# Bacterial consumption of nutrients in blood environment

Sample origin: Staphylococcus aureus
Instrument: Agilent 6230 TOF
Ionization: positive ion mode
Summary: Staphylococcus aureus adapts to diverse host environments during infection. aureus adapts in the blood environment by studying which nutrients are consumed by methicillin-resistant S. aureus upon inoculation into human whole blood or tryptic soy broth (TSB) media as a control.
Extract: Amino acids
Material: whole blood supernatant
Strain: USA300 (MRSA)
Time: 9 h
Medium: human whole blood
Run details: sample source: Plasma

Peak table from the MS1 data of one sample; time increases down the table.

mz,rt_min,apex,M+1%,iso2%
192.082,19.97,1.1e4,-,-
272.101,19.97,9.8e3,-,-
276.092,19.97,8.9e3,-,-
212.106,19.97,8.8e3,-,-
268.128,19.97,8.3e3,-,-
203.060,19.99,1.9e4,-,-
276.992,19.99,6.9e3,-,-
228.096,20.01,2.4e4,-,-
56.973,20.01,9.3e3,-,-
302.974,20.01,8.6e3,-,-
256.116,20.01,6.9e3,-,-
178.126,20.02,1.1e4,-,-
315.029,20.02,8.7e3,-,-
84.995,20.04,1.4e4,-,-
280.264,20.04,6.8e3,-,-
223.104,20.06,1.8e4,-,-
278.200,20.06,1.7e4,-,-
285.113,20.06,1.4e4,-,-
112.553,20.06,1.3e4,-,-
172.088,20.06,1.0e4,-,-
294.014,20.06,6.8e3,-,-
127.032,20.07,3.7e4,-,-
266.108,20.07,7.5e3,-,-
154.073,20.07,7.3e3,-,-
294.011,20.11,7.2e3,-,-
127.068,20.16,3.1e4,-,-
192.078,20.16,1.1e4,-,-
219.054,20.16,8.3e3,-,-
233.077,20.17,1.4e4,-,-
313.995,20.17,1.1e4,-,-
218.150,20.17,6.9e3,-,-
293.129,20.19,2.1e4,-,-
171.090,20.19,1.9e4,-,-
234.115,20.19,1.3e4,-,-
254.114,20.19,9.6e3,-,-
302.971,20.19,9.2e3,-,-
273.086,20.19,9.1e3,-,-
200.053,20.21,1.2e4,-,-
159.078,20.21,7.0e3,-,-
127.046,20.22,3.6e4,-,-
